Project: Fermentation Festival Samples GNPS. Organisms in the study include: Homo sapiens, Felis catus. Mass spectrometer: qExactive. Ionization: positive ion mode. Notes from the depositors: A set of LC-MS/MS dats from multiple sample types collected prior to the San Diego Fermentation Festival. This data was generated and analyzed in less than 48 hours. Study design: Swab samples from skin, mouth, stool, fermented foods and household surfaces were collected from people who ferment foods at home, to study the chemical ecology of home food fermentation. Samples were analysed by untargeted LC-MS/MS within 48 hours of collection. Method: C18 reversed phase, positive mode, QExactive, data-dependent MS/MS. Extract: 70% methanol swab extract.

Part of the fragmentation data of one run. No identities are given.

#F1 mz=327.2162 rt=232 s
107.0858 / 35, 109.1014 / 22, 119.0857 / 26, 121.1012 / 33, 123.0806 / 41, 125.0961 / 62, 133.1012 / 22, 137.0958 / 23, 153.0911 / 23, 189.1118 / 21, 193.1223 / 23, 273.1842 / 35, 291.1948 / 100, 309.1474 / 27

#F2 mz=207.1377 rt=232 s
107.0858 / 44, 109.0650 / 32, 119.0856 / 22, 123.0804 / 28, 135.0803 / 40, 137.0959 / 35, 147.0803 / 27, 147.1167 / 51, 149.0232 / 23, 149.0961 / 60, 165.1272 / 22, 179.0702 / 32, 189.1272 / 100, 207.1378 / 86

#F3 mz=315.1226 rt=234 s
105.0335 / 5, 109.1015 / 2, 149.0595 / 13, 153.0696 / 4, 181.0644 / 2, 209.0594 / 100, 253.0855 / 78, 297.2627 / 2

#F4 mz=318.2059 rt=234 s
107.0494 / 100, 109.1015 / 4, 125.0961 / 3, 133.0646 / 7, 139.0752 / 8, 147.0802 / 7, 153.0908 / 5, 189.1270 / 16, 201.1633 / 7, 219.1742 / 6, 237.1845 / 16, 247.1684 / 4, 265.1795 / 11, 283.1660 / 4

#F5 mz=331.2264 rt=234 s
107.0857 / 7, 109.1014 / 11, 121.1012 / 7, 133.1010 / 5, 157.1010 / 6, 159.1167 / 10, 175.1115 / 8, 249.1850 / 6, 253.1953 / 8, 271.2051 / 16, 289.2160 / 7, 295.2045 / 16, 313.2155 / 30, 331.2257 / 100

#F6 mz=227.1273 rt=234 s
107.0857 / 16, 109.1014 / 17, 121.1015 / 5, 123.0804 / 6, 125.0961 / 50, 135.0804 / 8, 135.1165 / 5, 151.1117 / 24, 171.1012 / 10, 189.1118 / 30, 191.1429 / 5, 209.1174 / 6, 209.1539 / 10, 227.1273 / 100

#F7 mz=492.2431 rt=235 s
105.0701 / 11, 117.0700 / 20, 121.0644 / 5, 129.0704 / 5, 131.0855 / 21, 132.0659 / 5, 133.1011 / 35, 142.0777 / 5, 157.1011 / 23, 165.0909 / 5, 175.1116 / 85, 193.1222 / 14, 235.1326 / 100, 295.1541 / 5

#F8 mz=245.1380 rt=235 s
107.0858 / 17, 109.1015 / 3, 111.0805 / 3, 125.0961 / 100, 135.0804 / 9, 143.1066 / 6, 153.0911 / 7, 171.1013 / 19, 189.1119 / 67, 227.1268 / 11, 245.1369 / 36

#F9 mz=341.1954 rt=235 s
107.0858 / 35, 125.0961 / 20, 133.1009 / 18, 149.0596 / 55, 149.0964 / 18, 153.0908 / 36, 167.1067 / 27, 207.1012 / 19, 259.1686 / 22, 263.1638 / 23, 277.1797 / 22, 281.1737 / 22, 287.1640 / 32, 305.1747 / 100

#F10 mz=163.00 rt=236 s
105.0338 / 42, 107.0858 / 3, 116.9663 / 22, 121.1012 / 3, 139.9820 / 100

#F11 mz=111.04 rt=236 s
111.0442 / 40, 111.0807 / 100

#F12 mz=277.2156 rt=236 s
107.0858 / 46, 109.1013 / 22, 119.0856 / 22, 121.1013 / 43, 131.0856 / 17, 133.1012 / 25, 135.1167 / 58, 145.1013 / 16, 147.1166 / 29, 149.1323 / 36, 163.1114 / 18, 236.0989 / 17, 259.2050 / 25, 277.2159 / 100

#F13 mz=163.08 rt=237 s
105.0337 / 42, 107.0857 / 3, 116.9663 / 22, 121.1013 / 3, 139.9820 / 100

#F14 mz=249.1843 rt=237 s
107.0857 / 40, 109.1012 / 15, 119.0857 / 22, 121.1013 / 91, 131.0852 / 15, 133.1012 / 25, 135.1168 / 40, 137.0959 / 19, 147.1167 / 20, 149.0960 / 18, 161.0957 / 34, 213.1633 / 15, 231.1739 / 17, 249.1846 / 100

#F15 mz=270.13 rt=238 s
136.1112 / 2, 176.1432 / 45, 184.0524 / 11, 194.0728 / 6, 212.0833 / 56, 252.1145 / 100

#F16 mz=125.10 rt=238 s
105.0697 / 5, 107.0494 / 5, 107.0857 / 47, 125.0963 / 100

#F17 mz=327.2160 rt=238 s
107.0858 / 46, 109.1014 / 39, 121.1013 / 31, 123.0805 / 31, 125.0961 / 69, 133.1011 / 25, 137.0961 / 27, 139.1115 / 26, 149.0959 / 27, 155.1065 / 34, 193.1221 / 41, 263.2000 / 37, 273.1844 / 43, 291.1948 / 100

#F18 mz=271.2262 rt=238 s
107.0858 / 29, 109.1014 / 44, 111.1171 / 45, 119.0856 / 34, 121.1013 / 43, 123.1168 / 29, 133.1011 / 56, 135.1166 / 44, 137.1322 / 25, 147.1166 / 47, 151.1115 / 24, 161.1323 / 48, 217.1948 / 100, 235.2052 / 38

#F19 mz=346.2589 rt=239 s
109.1015 / 20, 123.0805 / 22, 125.0960 / 30, 139.1116 / 20, 141.0907 / 27, 155.1065 / 15, 157.1220 / 30, 163.1116 / 29, 175.1115 / 16, 189.1120 / 20, 193.1221 / 73, 211.1325 / 99, 275.2000 / 33, 293.2104 / 100

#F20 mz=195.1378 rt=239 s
107.0858 / 85, 111.0807 / 24, 117.0700 / 38, 121.0649 / 24, 121.1012 / 54, 131.0855 / 47, 133.1011 / 69, 135.0804 / 19, 135.1168 / 95, 149.1323 / 99, 159.1167 / 81, 177.1272 / 58, 177.1637 / 24, 195.1378 / 100

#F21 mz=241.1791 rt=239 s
107.0858 / 76, 109.1016 / 6, 113.0599 / 5, 121.1012 / 14, 125.0961 / 100, 139.1117 / 5, 143.1065 / 19, 163.1482 / 5, 181.1225 / 5, 194.9437 / 8, 195.1380 / 5, 205.1582 / 6, 217.9590 / 5, 223.1691 / 6

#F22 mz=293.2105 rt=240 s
105.0701 / 8, 107.0858 / 12, 109.1014 / 8, 119.0855 / 10, 133.1010 / 10, 145.1009 / 9, 149.0959 / 11, 151.1116 / 56, 163.1116 / 20, 165.1271 / 11, 177.1272 / 13, 223.1325 / 16, 275.1998 / 25, 293.2104 / 100

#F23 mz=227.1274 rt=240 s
107.0859 / 16, 109.1014 / 16, 111.0805 / 7, 121.1014 / 6, 123.0803 / 6, 125.0961 / 50, 135.0804 / 9, 151.1117 / 8, 153.0909 / 7, 171.1013 / 9, 189.1118 / 31, 209.1165 / 10, 209.1530 / 10, 227.1273 / 100

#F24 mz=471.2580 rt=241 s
109.1012 / 19, 111.0440 / 25, 121.1012 / 27, 125.0961 / 67, 135.1169 / 20, 153.1271 / 22, 163.1115 / 55, 181.1222 / 52, 189.1120 / 41, 191.1065 / 43, 227.1274 / 100, 245.0694 / 20, 245.1380 / 29, 301.0950 / 32

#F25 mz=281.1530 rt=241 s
107.0494 / 60, 117.0700 / 27, 123.0441 / 22, 133.0647 / 72, 145.0647 / 8, 147.0802 / 24, 187.1115 / 19, 197.0594 / 15, 199.0751 / 20, 211.0750 / 100, 213.0907 / 27, 225.0906 / 31, 239.1061 / 18, 281.1510 / 41

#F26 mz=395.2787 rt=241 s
107.0858 / 42, 109.1014 / 46, 125.0962 / 100, 127.1118 / 90, 133.1011 / 33, 147.1168 / 32, 149.0959 / 34, 155.1066 / 62, 165.1272 / 52, 173.1321 / 35, 189.1271 / 54, 193.1587 / 35, 209.1534 / 42, 221.1533 / 46

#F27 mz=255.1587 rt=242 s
107.0859 / 6, 109.1014 / 16, 121.1011 / 5, 125.0961 / 5, 135.0803 / 4, 135.1166 / 6, 137.0960 / 6, 139.0751 / 14, 149.1324 / 12, 151.1478 / 11, 167.1428 / 8, 191.1431 / 8, 195.1377 / 100, 255.1552 / 4

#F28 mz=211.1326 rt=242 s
105.0701 / 30, 107.0857 / 14, 111.0807 / 22, 119.0856 / 37, 121.1012 / 19, 129.0698 / 21, 131.0854 / 29, 133.1011 / 30, 147.1166 / 42, 149.0959 / 17, 157.1009 / 44, 175.1115 / 52, 193.1220 / 100, 211.1326 / 40

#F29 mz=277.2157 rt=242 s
105.0701 / 23, 107.0858 / 43, 109.1015 / 29, 119.0856 / 30, 121.1014 / 44, 133.1011 / 23, 135.1168 / 50, 147.1167 / 25, 149.1323 / 33, 161.1324 / 18, 163.1480 / 14, 259.1721 / 16, 259.2047 / 17, 277.2158 / 100

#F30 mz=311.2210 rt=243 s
107.0857 / 22, 109.1014 / 36, 119.0855 / 17, 125.0961 / 27, 133.1012 / 18, 139.1116 / 51, 149.0961 / 17, 151.1116 / 45, 155.1063 / 25, 161.0959 / 17, 163.1116 / 31, 177.1271 / 23, 275.2001 / 50, 293.2104 / 100

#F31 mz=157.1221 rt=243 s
101.0600 / 6, 111.0806 / 4, 111.1170 / 9, 115.1118 / 2, 115.9641 / 2, 121.1013 / 46, 129.0698 / 2, 139.0753 / 4, 139.1116 / 100, 157.1221 / 85

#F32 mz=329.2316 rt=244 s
107.0858 / 24, 109.1014 / 38, 121.1013 / 27, 125.0961 / 61, 139.1116 / 49, 151.1117 / 22, 155.1065 / 25, 157.1222 / 33, 163.1115 / 27, 173.1171 / 21, 189.1118 / 19, 193.1220 / 21, 275.2000 / 47, 293.2106 / 100

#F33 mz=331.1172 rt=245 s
105.0337 / 10, 121.0285 / 41, 149.0595 / 69, 165.0544 / 100

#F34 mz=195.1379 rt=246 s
107.0859 / 64, 111.0807 / 18, 117.0700 / 34, 121.0651 / 16, 121.1013 / 36, 131.0855 / 31, 133.1012 / 72, 135.0804 / 23, 135.1168 / 100, 149.1324 / 71, 159.1166 / 61, 177.1273 / 55, 177.1635 / 29, 195.1376 / 98

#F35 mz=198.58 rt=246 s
107.0855 / 2, 109.1013 / 5, 121.1012 / 4, 137.0251 / 2, 146.0306 / 9, 152.1507 / 2, 160.0524 / 10, 163.1478 / 10, 169.0589 / 85, 178.0645 / 41, 181.1591 / 3, 187.0695 / 77, 196.0748 / 100

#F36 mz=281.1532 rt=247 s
107.0494 / 72, 117.0701 / 27, 123.0441 / 27, 133.0647 / 90, 145.0649 / 12, 147.0805 / 29, 187.1118 / 21, 197.0592 / 13, 199.0751 / 19, 211.0751 / 100, 213.0905 / 22, 225.0907 / 32, 239.1059 / 19, 281.1527 / 50

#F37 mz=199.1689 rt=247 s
100.0758 / 12, 107.0858 / 54, 109.1015 / 15, 111.0807 / 26, 111.1170 / 21, 115.0756 / 7, 121.1013 / 37, 123.1167 / 11, 125.0962 / 22, 135.1165 / 20, 139.1117 / 7, 139.1478 / 5, 163.1479 / 100, 181.1584 / 28

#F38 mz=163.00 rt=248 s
105.0338 / 43, 107.0859 / 3, 116.9664 / 27, 121.1013 / 2, 139.9821 / 100, 145.0646 / 2

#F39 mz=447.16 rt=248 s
105.0338 / 15, 125.0961 / 3, 139.1116 / 2, 149.0233 / 36, 149.0596 / 100, 189.1119 / 3, 193.0858 / 7, 203.1275 / 4, 227.1277 / 3, 241.1431 / 3, 245.1385 / 3, 259.1536 / 2

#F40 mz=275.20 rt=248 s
105.0702 / 16, 107.0857 / 9, 109.1017 / 8, 119.0856 / 15, 131.0858 / 12, 133.1011 / 21, 145.1010 / 12, 147.1167 / 29, 149.0960 / 7, 159.1169 / 10, 173.1322 / 8, 179.1064 / 13, 257.1894 / 21, 275.2002 / 100

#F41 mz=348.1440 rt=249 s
105.0338 / 7, 121.0285 / 24, 149.0596 / 74, 165.0545 / 100, 173.1173 / 2

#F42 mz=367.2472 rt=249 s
105.0703 / 18, 107.0494 / 20, 107.0858 / 31, 109.1013 / 18, 119.0856 / 26, 121.1013 / 18, 125.0961 / 25, 133.1012 / 21, 137.0957 / 18, 147.1167 / 18, 149.0960 / 39, 163.1118 / 21, 191.1428 / 19, 275.2000 / 100

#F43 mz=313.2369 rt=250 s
107.0858 / 26, 109.1014 / 35, 119.0856 / 20, 121.1012 / 25, 125.0962 / 27, 133.1012 / 24, 135.1169 / 32, 141.1272 / 95, 151.1115 / 28, 161.1323 / 25, 163.1116 / 30, 169.1221 / 42, 277.2155 / 100, 295.2264 / 75

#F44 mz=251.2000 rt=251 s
107.0858 / 55, 109.1015 / 100, 119.0857 / 41, 121.1014 / 55, 123.1168 / 40, 133.1013 / 48, 135.1167 / 43, 145.1012 / 32, 147.1164 / 50, 149.1324 / 36, 161.1322 / 33, 215.1792 / 47, 233.1897 / 38, 251.2003 / 90

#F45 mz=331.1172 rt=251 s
105.0338 / 17, 121.0285 / 21, 149.0596 / 92, 165.0545 / 100, 277.2160 / 3

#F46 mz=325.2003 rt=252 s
107.0857 / 45, 109.1014 / 58, 119.0860 / 39, 123.0805 / 37, 125.0962 / 41, 135.0805 / 36, 137.0960 / 48, 163.1115 / 45, 191.1063 / 47, 261.1849 / 57, 271.1693 / 36, 289.1801 / 100, 307.1898 / 61, 325.1979 / 91

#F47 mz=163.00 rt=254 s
105.0337 / 20, 107.0857 / 2, 116.9663 / 26, 139.9820 / 100

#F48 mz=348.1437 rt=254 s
105.0338 / 11, 121.0285 / 10, 137.0233 / 2, 149.0596 / 100, 150.0631 / 4, 165.0545 / 99, 181.0494 / 3, 182.0529 / 3

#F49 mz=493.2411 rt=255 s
107.0858 / 3, 109.0653 / 4, 109.1011 / 4, 119.0855 / 2, 125.0962 / 7, 133.1007 / 2, 189.1115 / 4, 211.0938 / 4, 227.1271 / 4, 245.1386 / 6, 249.1093 / 100, 267.1195 / 7, 305.1355 / 43, 333.1683 / 4

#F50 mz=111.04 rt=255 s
111.0443 / 40, 111.0807 / 100

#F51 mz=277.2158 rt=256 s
105.0701 / 15, 107.0858 / 41, 109.1014 / 20, 119.0857 / 19, 121.1013 / 42, 133.1011 / 21, 135.1167 / 67, 137.0597 / 15, 145.1009 / 13, 147.1166 / 18, 149.1323 / 32, 161.1323 / 13, 259.2052 / 19, 277.2158 / 100

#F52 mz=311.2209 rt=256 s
107.0858 / 37, 109.1014 / 33, 111.0805 / 28, 121.1012 / 36, 123.1169 / 46, 125.0961 / 44, 131.0856 / 26, 137.0596 / 50, 149.0960 / 32, 163.1116 / 40, 229.1951 / 27, 275.2000 / 100, 293.2104 / 84, 311.2187 / 34

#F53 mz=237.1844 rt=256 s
105.0702 / 19, 107.0858 / 25, 109.0650 / 23, 109.1014 / 19, 121.1011 / 15, 123.1168 / 15, 125.0961 / 15, 127.1118 / 68, 133.1011 / 44, 143.1066 / 10, 145.1012 / 25, 151.1116 / 100, 155.1065 / 21, 237.1835 / 11

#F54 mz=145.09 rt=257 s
103.9560 / 4, 104.0089 / 7, 121.9663 / 23, 122.0193 / 100

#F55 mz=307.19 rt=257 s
107.0858 / 18, 109.1013 / 15, 123.0804 / 9, 125.0961 / 11, 135.0804 / 16, 163.0751 / 51, 171.1015 / 14, 191.1064 / 20, 205.1221 / 100, 243.1740 / 12, 261.1844 / 17, 271.1696 / 11, 289.1793 / 55, 307.1877 / 23

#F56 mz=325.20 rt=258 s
107.0858 / 33, 123.0806 / 38, 125.0961 / 31, 135.0806 / 25, 137.0959 / 83, 151.0753 / 33, 163.0752 / 25, 191.1067 / 41, 197.0783 / 29, 205.1222 / 57, 209.1170 / 34, 261.1843 / 32, 289.1796 / 100, 307.1896 / 43

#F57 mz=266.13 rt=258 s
117.0021 / 16, 130.9994 / 32, 140.0047 / 100, 154.0021 / 84, 163.0075 / 16, 182.0332 / 15, 190.9860 / 39, 201.0434 / 16, 208.9967 / 34, 219.0536 / 73, 220.1696 / 14, 229.0386 / 14, 247.0486 / 47, 248.1653 / 16

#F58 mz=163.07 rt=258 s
105.0338 / 34, 116.9663 / 27, 139.9820 / 100

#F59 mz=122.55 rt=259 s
100.0248 / 37, 105.0335 / 39, 116.9662 / 100, 117.9662 / 29

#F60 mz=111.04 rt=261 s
111.0441 / 40, 111.0807 / 100

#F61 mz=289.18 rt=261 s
105.0703 / 8, 107.0857 / 9, 109.1013 / 11, 119.0857 / 11, 121.1014 / 8, 125.0961 / 13, 133.1011 / 9, 135.0803 / 12, 159.0804 / 31, 191.1069 / 10, 233.1526 / 13, 243.1740 / 9, 271.1689 / 21, 289.1799 / 100

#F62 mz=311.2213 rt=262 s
107.0858 / 44, 109.1014 / 80, 121.1013 / 57, 125.0961 / 46, 127.1118 / 56, 133.1010 / 33, 149.0959 / 51, 155.1064 / 34, 163.1114 / 40, 209.1169 / 84, 237.1117 / 51, 275.2001 / 100, 293.2104 / 92, 311.2186 / 39

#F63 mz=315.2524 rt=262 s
105.0338 / 34, 107.0858 / 61, 109.1014 / 100, 121.1012 / 76, 123.1169 / 51, 125.0962 / 50, 135.1166 / 47, 137.1323 / 32, 139.1111 / 33, 149.0596 / 98, 149.0959 / 30, 181.1582 / 32, 261.2210 / 40, 279.2307 / 66

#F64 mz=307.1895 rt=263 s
107.0494 / 14, 107.0858 / 24, 109.1015 / 17, 119.0857 / 14, 125.0962 / 28, 135.0804 / 30, 159.0803 / 55, 163.0751 / 20, 215.1428 / 12, 233.1534 / 21, 261.1848 / 12, 271.1691 / 35, 289.1793 / 100, 307.1878 / 75

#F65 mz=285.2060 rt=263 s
107.0859 / 12, 109.0652 / 13, 109.1014 / 12, 119.0857 / 10, 121.1015 / 10, 123.0806 / 16, 133.1011 / 14, 135.1166 / 7, 137.0958 / 11, 141.0907 / 8, 147.1168 / 7, 179.1422 / 6, 249.1845 / 100, 267.1952 / 89

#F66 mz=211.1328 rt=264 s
105.0338 / 51, 105.0703 / 23, 107.0858 / 20, 109.0650 / 25, 109.1013 / 37, 119.0857 / 25, 133.1013 / 33, 147.1169 / 22, 149.0597 / 100, 153.0913 / 16, 175.1119 / 20, 175.1481 / 25, 193.1221 / 33, 211.1305 / 19

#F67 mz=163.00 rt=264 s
105.0338 / 43, 116.9664 / 26, 139.9821 / 100, 145.0646 / 2

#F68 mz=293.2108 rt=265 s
105.0702 / 34, 107.0494 / 51, 107.0858 / 55, 109.1014 / 30, 119.0857 / 42, 121.1013 / 29, 125.0962 / 33, 133.1011 / 40, 147.1167 / 36, 149.0960 / 100, 151.1116 / 30, 163.1115 / 35, 275.2002 / 100, 293.2105 / 34

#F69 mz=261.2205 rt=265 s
107.0857 / 15, 109.1013 / 13, 121.1011 / 29, 131.0854 / 16, 133.1012 / 19, 135.1167 / 19, 145.1010 / 21, 147.1165 / 23, 149.0232 / 26, 149.1325 / 17, 159.1163 / 16, 173.1322 / 18, 243.2103 / 68, 261.2207 / 100

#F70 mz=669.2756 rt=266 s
143.0851 / 6, 147.0804 / 5, 169.1009 / 11, 171.1168 / 6, 209.1322 / 9, 227.1438 / 16, 287.1638 / 9, 309.1454 / 7, 369.1666 / 16, 429.1876 / 34, 489.2094 / 69, 549.2301 / 100, 609.2513 / 75, 669.2698 / 13

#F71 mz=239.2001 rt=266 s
105.0338 / 15, 107.0858 / 10, 109.1014 / 47, 119.0857 / 15, 121.1013 / 16, 123.0806 / 12, 123.1169 / 23, 133.1011 / 20, 137.0961 / 11, 137.1322 / 11, 147.1166 / 15, 203.1793 / 31, 211.2054 / 100, 221.1894 / 15

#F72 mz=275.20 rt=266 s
105.0702 / 22, 107.0494 / 18, 107.0858 / 15, 109.1014 / 25, 119.0856 / 22, 121.1014 / 11, 133.1011 / 29, 147.1167 / 26, 149.0960 / 29, 159.1165 / 12, 161.1322 / 13, 211.2055 / 24, 257.1896 / 14, 275.2001 / 100

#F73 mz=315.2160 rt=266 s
107.0857 / 33, 109.1014 / 61, 121.1013 / 100, 123.1168 / 31, 125.0961 / 25, 135.1167 / 37, 139.1116 / 49, 149.1325 / 25, 205.1949 / 34, 215.1790 / 25, 233.1897 / 63, 251.2004 / 58, 261.1845 / 25, 279.1949 / 36

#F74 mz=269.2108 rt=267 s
107.0858 / 39, 109.1014 / 40, 121.1014 / 28, 127.1117 / 100, 133.1011 / 12, 135.0804 / 19, 135.1165 / 17, 149.0959 / 28, 149.1324 / 17, 159.1167 / 16, 205.1950 / 12, 215.1793 / 19, 233.1897 / 53, 251.2001 / 23

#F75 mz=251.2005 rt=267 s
107.0857 / 80, 109.1014 / 82, 121.1014 / 99, 123.1170 / 34, 127.1119 / 100, 135.0805 / 42, 135.1165 / 67, 147.1166 / 35, 149.0961 / 47, 165.0910 / 73, 191.1796 / 38, 209.1168 / 67, 233.1893 / 74, 251.2006 / 58

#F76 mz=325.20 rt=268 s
107.0859 / 79, 109.1014 / 95, 121.1012 / 96, 125.0963 / 100, 135.1166 / 77, 137.0958 / 67, 151.1116 / 66, 163.1120 / 57, 191.1064 / 76, 261.1840 / 98, 279.1945 / 73, 289.1793 / 80, 307.1906 / 58, 325.1981 / 80

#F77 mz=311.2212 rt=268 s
107.0858 / 43, 109.1014 / 84, 121.1013 / 45, 125.0960 / 41, 133.1010 / 55, 135.1167 / 41, 137.0959 / 39, 139.1116 / 44, 155.1065 / 45, 163.1114 / 38, 167.1064 / 38, 265.2152 / 36, 275.2002 / 100, 293.2104 / 94

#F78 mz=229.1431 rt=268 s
109.1014 / 100, 111.0806 / 4, 113.0598 / 5, 119.0856 / 8, 137.0960 / 6, 155.1064 / 16, 165.1636 / 3, 173.1171 / 21, 229.1430 / 39

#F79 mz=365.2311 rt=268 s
109.1015 / 44, 137.0960 / 89, 145.1011 / 36, 163.1116 / 63, 165.0908 / 56, 171.1166 / 28, 179.1066 / 45, 180.9895 / 27, 189.1273 / 33, 207.1378 / 100, 245.1895 / 31, 273.1847 / 28, 291.1949 / 61, 365.2306 / 74

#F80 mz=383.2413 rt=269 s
107.0857 / 31, 109.1014 / 43, 125.0962 / 27, 137.0959 / 74, 145.1009 / 27, 163.1113 / 56, 165.0909 / 38, 171.1163 / 25, 179.1066 / 27, 189.1272 / 29, 207.1376 / 100, 245.1894 / 49, 273.1841 / 32, 291.1949 / 97

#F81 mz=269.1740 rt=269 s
107.0858 / 56, 109.1014 / 39, 121.1013 / 100, 123.1169 / 26, 131.0854 / 27, 133.1011 / 34, 135.1167 / 67, 149.1323 / 64, 159.1167 / 63, 177.1273 / 27, 205.1949 / 49, 215.1791 / 31, 233.1897 / 36, 269.1743 / 38

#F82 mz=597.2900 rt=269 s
125.0960 / 4, 183.0625 / 8, 189.1119 / 4, 197.0783 / 13, 211.0938 / 29, 213.1116 / 5, 227.1274 / 14, 409.1825 / 50, 409.2569 / 4, 423.1978 / 25, 437.2137 / 24, 439.2294 / 6, 579.3522 / 10, 597.2859 / 100

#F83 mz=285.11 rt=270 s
105.0338 / 26, 109.1017 / 3, 125.0962 / 3, 133.1012 / 3, 137.0961 / 3, 149.0596 / 100, 151.1116 / 11, 155.1065 / 2, 163.0752 / 47, 203.1792 / 3, 221.1897 / 2, 249.1846 / 11, 267.1954 / 14

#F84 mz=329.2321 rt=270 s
107.0858 / 7, 109.1014 / 21, 121.1013 / 9, 123.1169 / 18, 135.1168 / 8, 137.0961 / 7, 137.1323 / 7, 167.1065 / 6, 173.1324 / 6, 229.1948 / 11, 247.2053 / 22, 265.2159 / 100, 275.2005 / 10, 293.2106 / 18

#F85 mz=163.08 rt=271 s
105.0338 / 51, 116.9663 / 20, 139.9820 / 100

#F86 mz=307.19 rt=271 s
107.0858 / 11, 119.0858 / 11, 123.0803 / 11, 125.0962 / 21, 135.0802 / 13, 145.1013 / 10, 163.1116 / 11, 191.1057 / 11, 193.1223 / 24, 245.0701 / 13, 261.1841 / 12, 271.1687 / 32, 289.1795 / 49, 307.1880 / 100

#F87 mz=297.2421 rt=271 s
107.0859 / 60, 109.1015 / 100, 111.0805 / 30, 121.1013 / 88, 123.1171 / 26, 127.1120 / 52, 135.1168 / 95, 137.1324 / 32, 149.1325 / 55, 163.1114 / 27, 233.2259 / 26, 243.2103 / 27, 261.2211 / 49, 279.2310 / 49

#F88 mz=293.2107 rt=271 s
107.0858 / 35, 121.1014 / 32, 133.1010 / 30, 135.1167 / 35, 139.0753 / 38, 149.0962 / 40, 151.1116 / 83, 163.1115 / 50, 177.1271 / 39, 181.1220 / 47, 229.1947 / 32, 247.2052 / 68, 275.2004 / 90, 293.2104 / 100

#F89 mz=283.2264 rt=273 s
107.0859 / 67, 109.0651 / 29, 109.1015 / 100, 121.1013 / 88, 123.1171 / 63, 125.0962 / 79, 133.1011 / 49, 135.1168 / 55, 139.1117 / 45, 149.1323 / 47, 229.1948 / 33, 247.2054 / 47, 265.2160 / 95, 283.2241 / 35

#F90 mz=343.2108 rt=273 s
105.0338 / 19, 109.1015 / 4, 111.0806 / 3, 125.0962 / 3, 133.0284 / 27, 143.0702 / 2, 149.0597 / 100, 163.0749 / 4, 177.0546 / 31, 209.0600 / 4

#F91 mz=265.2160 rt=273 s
105.0702 / 22, 107.0860 / 36, 109.1015 / 59, 121.1013 / 43, 123.1170 / 47, 131.0856 / 21, 135.1170 / 52, 137.1323 / 49, 149.0963 / 25, 149.1326 / 34, 159.1167 / 43, 163.1118 / 25, 177.1273 / 31, 265.2158 / 100
